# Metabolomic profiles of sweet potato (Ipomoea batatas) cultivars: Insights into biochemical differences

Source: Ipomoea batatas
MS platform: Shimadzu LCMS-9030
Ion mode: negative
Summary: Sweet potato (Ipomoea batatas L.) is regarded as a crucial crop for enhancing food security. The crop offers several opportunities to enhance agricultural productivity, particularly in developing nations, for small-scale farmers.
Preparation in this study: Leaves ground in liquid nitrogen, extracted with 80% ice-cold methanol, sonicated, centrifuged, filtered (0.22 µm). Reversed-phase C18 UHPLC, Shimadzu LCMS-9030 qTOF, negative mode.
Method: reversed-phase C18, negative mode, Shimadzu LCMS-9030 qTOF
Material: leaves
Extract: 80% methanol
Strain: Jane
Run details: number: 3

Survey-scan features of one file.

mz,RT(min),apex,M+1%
353.2773,3.24,1.2e3,-
707.9755,3.24,2.8e3,-
481.0006,3.24,1.1e3,-
709.0878,3.24,1.7e3,-
709.3294,3.24,1.5e3,-
715.1707,3.24,1.2e3,-
707.8227,3.25,2.9e3,-
710.0937,3.25,1.9e3,-
707.7653,3.25,1.2e3,-
707.9385,3.25,1.8e3,-
354.0537,3.25,1.5e3,-
707.6426,3.25,1.3e3,-
465.0740,3.25,1.3e3,-
708.0944,3.26,3.0e3,-
352.9866,3.26,1.8e3,-
453.0122,3.26,1.6e3,-
353.6220,3.26,1.3e3,-
353.8140,3.26,1.2e3,-
707.7356,3.26,1.1e3,-
707.9595,3.27,2.4e3,-
707.8824,3.27,2.0e3,-
728.1652,3.27,1.6e3,-
353.7250,3.27,1.9e3,-
707.5176,3.27,1.4e3,-
708.4474,3.28,2.3e3,-
707.6797,3.28,1.2e3,-
707.4579,3.29,1.6e3,-
709.0869,3.29,1.3e3,-
907.2892,3.29,1.1e3,-
353.8001,3.30,1.7e3,-
353.6362,3.30,1.3e3,-
467.1599,3.31,2.1e3,-
391.0457,3.31,1.3e3,-
411.0469,3.31,2.8e3,-
708.3770,3.31,1.7e3,-
443.0580,3.31,2.2e3,-
353.3633,3.31,1.3e3,74
353.2209,3.32,3.8e3,-
599.1992,3.32,3.7e3,35
439.2120,3.32,3.4e3,-
353.5178,3.32,1.1e3,-
367.1041,3.32,1.6e3,-
837.1494,3.32,1.1e3,-
413.0447,3.33,1.1e3,-
416.0839,3.33,1.1e3,-
353.4410,3.33,1.1e3,-
728.1552,3.34,1.7e3,-
611.1626,3.34,1.3e3,-
707.3478,3.34,4.1e3,-
353.5871,3.34,1.1e3,-
440.2110,3.35,1.1e3,-
901.1670,3.35,1.0e3,-
879.1851,3.35,2.8e3,48
793.1842,3.36,1.8e3,50
353.3002,3.36,1.5e3,-
537.0610,3.36,1.4e3,-
707.3271,3.36,1.2e3,-
417.0811,3.37,2.7e3,-
353.5361,3.37,1.4e3,-
492.1520,3.37,3.0e3,36
665.1743,3.37,1.2e3,-
423.0826,3.37,1.2e3,-
439.2133,3.39,4.2e3,-
537.1982,3.39,1.3e3,-
399.0955,3.39,3.9e3,22
413.1670,3.39,1.6e3,-
411.1284,3.39,1.3e3,-
353.4803,3.40,1.2e3,-
444.1963,3.40,2.3e3,32
357.1194,3.40,2.2e3,-
398.1097,3.40,1.6e3,-
511.1466,3.41,1.3e3,-
431.2152,3.41,1.2e3,-
460.1540,3.41,3.5e3,-
695.1839,3.41,2.6e3,40
300.1087,3.41,1.3e3,-
478.1574,3.41,2.9e3,27
428.0921,3.41,1.2e3,-
545.1515,3.42,2.6e3,-
346.1147,3.42,1.9e3,-
813.2473,3.42,1.9e3,-
353.2056,3.43,3.3e3,-
409.0774,3.43,1.6e3,-
442.0987,3.44,1.2e3,-
423.0920,3.44,1.4e3,-
342.0919,3.44,2.1e3,-
473.1307,3.45,2.1e3,-
233.0666,3.45,1.3e3,-
439.2117,3.45,1.2e3,-
449.2032,3.45,1.2e3,-
439.1963,3.46,1.2e3,-
370.0866,3.46,1.6e3,-
467.0165,3.46,1.3e3,-
399.0379,3.46,1.2e3,-
378.0586,3.47,4.0e3,-
383.0987,3.47,1.4e3,-
544.0495,3.47,1.4e3,-
429.1409,3.47,4.0e3,23
379.0546,3.47,2.2e3,-
737.1948,3.47,1.6e3,-
499.1096,3.47,1.3e3,-
467.1239,3.47,1.2e3,-
371.0977,3.48,2.3e3,-
549.1263,3.48,1.2e3,-
347.1350,3.48,2.4e3,22
662.1312,3.48,2.4e3,-
353.1975,3.49,2.2e3,-
708.2525,3.49,1.1e3,-
447.1875,3.49,1.2e3,-
555.1126,3.50,2.9e3,33
515.1228,3.50,3.8e3,-
457.1358,3.50,2.8e3,26
353.5503,3.50,1.1e3,-
356.0993,3.51,2.2e3,-
465.1437,3.51,1.4e3,-
353.4155,3.51,1.2e3,-
533.2727,3.51,1.3e3,-
516.1245,3.51,1.3e3,-
659.1636,3.51,2.0e3,-
836.1839,3.51,1.6e3,-
681.1484,3.51,1.5e3,-
441.1618,3.52,3.2e3,-
376.0737,3.52,2.5e3,-
839.2079,3.52,1.3e3,-
909.2074,3.52,1.7e3,41
443.0582,3.52,1.7e3,33
708.3316,3.52,1.5e3,-
452.0044,3.52,1.3e3,-
354.2314,3.52,1.2e3,-
597.1757,3.52,1.2e3,-
437.0421,3.52,1.1e3,-
453.0125,3.52,1.1e3,-
658.1573,3.52,2.7e3,-
675.0883,3.52,2.2e3,42
354.3436,3.52,1.3e3,-
353.4838,3.52,1.2e3,-
751.1477,3.53,1.7e3,52
387.1290,3.53,1.7e3,-
715.1717,3.53,1.6e3,43
838.1963,3.53,1.4e3,-
888.2287,3.53,1.3e3,-
354.3660,3.53,1.1e3,54
354.2771,3.53,1.1e3,-
353.6087,3.53,1.0e3,-
745.1389,3.53,1.5e3,-
355.2059,3.53,1.2e3,42
451.0615,3.53,3.0e3,-
427.0712,3.53,2.8e3,27
354.2081,3.53,2.1e3,37
599.2011,3.53,1.5e3,-
353.3905,3.53,1.1e3,-
873.1964,3.53,1.1e3,-
760.0956,3.54,1.3e3,-
354.4840,3.54,1.1e3,-
353.8017,3.54,1.3e3,-
351.0724,3.54,1.1e3,-
335.0773,3.55,2.3e3,-
647.1818,3.55,2.1e3,-
505.1568,3.55,2.0e3,27
354.3018,3.55,1.2e3,-
353.6228,3.55,1.3e3,-
659.2027,3.55,2.3e3,36
461.1652,3.55,1.6e3,-
353.5966,3.55,1.4e3,-
516.1317,3.56,1.1e3,-
357.0614,3.56,3.1e3,26
403.0676,3.56,2.0e3,-
737.1233,3.56,2.1e3,-
336.1093,3.56,1.7e3,-
837.1912,3.56,1.7e3,-
379.0448,3.56,1.5e3,-
353.0168,3.56,1.2e3,-
764.2361,3.56,1.1e3,70
382.1147,3.57,3.5e3,-
404.1501,3.57,2.5e3,-
743.1841,3.57,1.4e3,-
839.1963,3.57,1.1e3,-
425.0510,3.57,2.2e3,-
664.1794,3.57,1.8e3,-
738.1680,3.57,1.8e3,57
455.0355,3.57,1.8e3,-
267.0663,3.57,4.2e3,22
359.0772,3.57,2.9e3,30
885.2110,3.57,2.7e3,52
533.2279,3.57,1.7e3,-
453.0599,3.57,1.1e3,-
889.1844,3.58,2.2e3,56
797.1588,3.58,2.6e3,48
613.1373,3.58,1.6e3,-
527.0506,3.59,3.7e3,-
437.1458,3.59,3.6e3,-
677.1563,3.59,3.2e3,37
435.1039,3.59,1.6e3,-
315.0829,3.59,1.4e3,-
663.1764,3.59,4.3e3,-
665.1846,3.59,3.2e3,-
423.1310,3.59,2.9e3,-
443.1560,3.59,2.4e3,-
703.1554,3.59,1.6e3,68
875.2089,3.59,1.5e3,50
445.0946,3.59,1.0e3,-
337.0933,3.59,2.6e3,20
447.1512,3.60,3.4e3,25
528.0544,3.60,1.3e3,-
483.1552,3.60,1.2e3,-
319.0859,3.60,3.2e3,22
391.1404,3.60,2.9e3,-
826.2211,3.60,2.4e3,-
888.2298,3.60,1.3e3,-
704.1884,3.60,1.1e3,-
305.1067,3.60,2.4e3,-
824.2063,3.60,1.7e3,75
666.1864,3.60,1.5e3,-
703.1898,3.60,1.4e3,-
585.6307,3.60,1.3e3,-
361.1293,3.60,1.3e3,-
633.1298,3.60,1.2e3,-
872.2159,3.60,1.1e3,-
433.2086,3.61,3.2e3,27
425.1669,3.61,3.0e3,-
274.0722,3.61,2.7e3,-
659.0938,3.61,1.4e3,44
653.1659,3.61,1.4e3,-
377.1250,3.61,1.3e3,-
383.0988,3.61,1.7e3,-
827.2266,3.61,1.4e3,60
275.0595,3.61,1.4e3,-
747.1580,3.61,1.2e3,62
797.2301,3.62,4.0e3,40
887.2256,3.62,2.9e3,-
307.1222,3.62,1.5e3,-
653.1815,3.62,1.4e3,-
717.1439,3.62,3.1e3,-
345.0984,3.62,2.1e3,34
609.1460,3.62,1.8e3,-
854.2276,3.62,1.5e3,-
435.1881,3.62,1.1e3,-
442.1012,3.62,1.1e3,-
435.0973,3.62,3.4e3,25
855.2357,3.62,1.9e3,46
471.1156,3.62,1.5e3,-
361.1503,3.62,1.4e3,-
682.1789,3.62,1.3e3,-
545.1432,3.62,1.3e3,-
705.1686,3.63,3.4e3,45
137.0241,3.63,1.6e3,-
851.2084,3.63,1.3e3,-
457.0768,3.63,1.1e3,-
853.2247,3.63,3.4e3,-
769.2061,3.63,2.0e3,-
264.0992,3.63,1.6e3,-
381.0822,3.63,1.4e3,-
506.1286,3.63,1.2e3,-
618.1207,3.63,1.1e3,-
389.0885,3.63,3.5e3,26
427.1242,3.63,2.7e3,26
380.1649,3.63,1.9e3,-
433.0994,3.64,3.7e3,-
718.1479,3.64,1.5e3,-
629.0695,3.64,1.2e3,-
566.1504,3.64,1.1e3,-
777.2613,3.64,1.6e3,-
456.1574,3.64,1.2e3,-
708.1783,3.64,1.1e3,-
617.1160,3.64,2.5e3,-
651.2703,3.64,2.0e3,38
839.2405,3.64,1.6e3,-
745.2362,3.65,3.4e3,48
455.0998,3.65,2.7e3,-
347.0779,3.65,2.0e3,-
401.1424,3.65,1.5e3,-
873.2113,3.65,1.5e3,-
872.2238,3.65,1.5e3,-
433.5985,3.65,1.3e3,-
353.1855,3.65,1.2e3,-
883.2015,3.65,1.1e3,-
341.0910,3.66,2.3e3,-
698.1709,3.66,1.3e3,-
747.2461,3.66,1.0e3,-
692.1652,3.66,1.8e3,-
797.3215,3.66,1.8e3,42
775.3407,3.66,1.5e3,50
474.1335,3.66,1.1e3,-
657.1883,3.66,1.6e3,-
837.2259,3.67,2.6e3,-
485.1343,3.67,2.4e3,-
529.1026,3.67,1.2e3,-
661.1602,3.67,3.4e3,34
691.1489,3.67,2.3e3,-
626.1893,3.67,1.9e3,-
517.1356,3.67,1.4e3,-
485.1772,3.67,1.5e3,-
491.1433,3.67,1.5e3,-
353.1989,3.67,1.4e3,-
755.2796,3.67,1.2e3,-
468.1622,3.67,1.2e3,-
761.1975,3.67,1.1e3,-
533.2350,3.67,1.1e3,-
835.2147,3.68,2.8e3,74
477.1407,3.68,1.5e3,-
699.1667,3.68,1.1e3,-
498.6043,3.68,1.1e3,-
319.1398,3.68,1.0e3,-
543.0461,3.68,3.2e3,26
304.0946,3.68,1.4e3,-
601.1283,3.68,1.3e3,-
900.2293,3.68,1.2e3,-
667.6529,3.68,1.2e3,-
473.1309,3.68,3.1e3,-
725.1739,3.68,2.5e3,-
455.1079,3.68,1.8e3,-
678.1851,3.68,1.6e3,-
532.2332,3.68,1.5e3,-
551.1778,3.69,3.2e3,37
998.2162,3.69,2.0e3,-
397.1135,3.69,1.9e3,-
206.0823,3.69,1.8e3,-
953.2016,3.69,1.6e3,63
727.2463,3.69,1.4e3,-
838.2292,3.69,1.2e3,-
463.1254,3.69,2.8e3,-
523.1205,3.69,2.0e3,43
537.1667,3.69,1.7e3,-
403.1613,3.69,1.1e3,-
365.0516,3.70,2.9e3,23
956.2203,3.70,2.2e3,-
601.1675,3.70,1.9e3,-
634.1255,3.70,1.2e3,-
899.2268,3.70,2.2e3,-
471.0678,3.70,1.1e3,-
627.1916,3.70,1.1e3,-
369.0829,3.70,3.2e3,-
679.2100,3.70,1.9e3,-
365.1821,3.70,1.6e3,-
239.0921,3.70,1.1e3,-
727.1868,3.70,1.1e3,-
525.1282,3.70,1.1e3,-
999.2201,3.71,1.5e3,-
667.1513,3.71,1.3e3,-
779.2058,3.71,1.3e3,-
495.1715,3.71,1.3e3,-
689.1334,3.71,1.0e3,-
359.0773,3.71,3.5e3,-
375.1315,3.71,2.6e3,35
421.1362,3.71,2.4e3,-
281.1394,3.71,2.2e3,-
629.0768,3.71,2.0e3,-
517.1526,3.71,1.7e3,-
818.1736,3.71,1.4e3,56
587.2150,3.71,1.3e3,50
621.1394,3.71,1.2e3,-
957.2236,3.71,1.1e3,-
601.1205,3.71,1.1e3,-
842.1714,3.71,4.0e3,61
509.0886,3.71,2.8e3,30
522.1337,3.71,2.4e3,-
407.1100,3.71,1.8e3,-
517.1427,3.72,2.1e3,-
625.1426,3.72,1.8e3,41
678.1783,3.72,1.8e3,-
477.1047,3.72,1.7e3,-
247.0823,3.72,1.6e3,-
469.1400,3.72,1.6e3,-
873.1011,3.72,1.3e3,61
901.2402,3.72,1.6e3,61
480.1516,3.72,1.4e3,-
666.6471,3.72,1.4e3,-
821.3319,3.72,1.3e3,-
525.1430,3.72,1.2e3,-
245.0931,3.73,3.2e3,27
425.1460,3.73,2.4e3,28
563.1782,3.73,2.0e3,55
261.1342,3.73,1.8e3,-
773.1845,3.73,1.7e3,-
587.1054,3.73,1.4e3,-
706.1701,3.73,1.3e3,-
491.1216,3.73,1.2e3,-
533.2291,3.73,1.2e3,-
337.0931,3.73,3.2e3,-
823.1940,3.73,2.9e3,-
545.1372,3.73,1.7e3,-
423.1585,3.73,1.4e3,-
472.1547,3.73,1.3e3,-
864.1599,3.73,1.0e3,-
737.1726,3.73,2.1e3,-
707.1669,3.73,1.3e3,-
525.1285,3.73,1.2e3,-
524.1368,3.74,3.9e3,-
709.1432,3.74,1.8e3,59
421.1655,3.74,1.7e3,-
648.1476,3.74,1.7e3,-
529.1567,3.74,1.6e3,-
277.0752,3.74,1.4e3,-
765.3207,3.74,1.3e3,-
479.2498,3.74,1.2e3,-
631.2261,3.74,1.1e3,-
695.2835,3.74,1.1e3,-
563.1420,3.74,3.0e3,39
865.1825,3.74,1.6e3,-
413.1088,3.74,1.2e3,-
